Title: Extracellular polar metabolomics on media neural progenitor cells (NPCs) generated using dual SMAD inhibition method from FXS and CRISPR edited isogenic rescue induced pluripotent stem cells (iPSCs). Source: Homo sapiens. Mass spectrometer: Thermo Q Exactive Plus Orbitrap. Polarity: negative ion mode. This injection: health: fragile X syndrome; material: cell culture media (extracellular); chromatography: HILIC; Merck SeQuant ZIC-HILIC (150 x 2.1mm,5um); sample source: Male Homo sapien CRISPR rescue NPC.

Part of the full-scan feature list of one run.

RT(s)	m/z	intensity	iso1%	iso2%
610	312.899	2.0e5	-	-
610	134.972	1.4e5	-	-
610	150.030	1.4e5	-	-
610	205.073	1.0e5	-	-
610	109.028	9.5e4	-	-
610	203.056	8.2e4	-	-
610	136.935	7.9e4	-	-
610	135.019	7.7e4	-	-
610	120.995	7.4e4	-	-
610	185.046	7.2e4	-	-
610	176.082	7.2e4	-	-
610	110.043	6.8e4	-	-
610	76.966	5.8e4	-	-
610	100.003	5.8e4	-	-
611	133.051	4.0e5	-	-
611	233.086	1.9e5	20	-
611	287.912	8.7e4	-	-
611	149.035	8.6e4	-	-
611	165.066	6.7e4	-	-
613	172.965	1.4e5	-	-
613	100.984	1.4e5	-	-
613	212.937	7.4e4	-	-
613	429.056	7.3e4	-	-
613	170.046	6.7e4	-	-
613	180.957	5.9e4	-	-
614	425.081	3.4e5	16	10
614	172.949	1.4e5	-	-
614	96.044	6.3e4	-	-
614	265.093	5.8e4	-	-
614	447.063	5.6e4	-	-
614	303.083	8.5e4	-	-
614	285.073	5.6e4	-	-
616	120.065	3.7e5	-	-
616	152.970	6.1e4	-	-
618	172.969	1.1e5	-	-
618	94.972	8.9e4	-	-
618	352.858	8.4e4	-	-
618	76.003	6.8e4	-	-
618	268.908	5.7e4	-	-
619	462.115	9.1e4	25	-
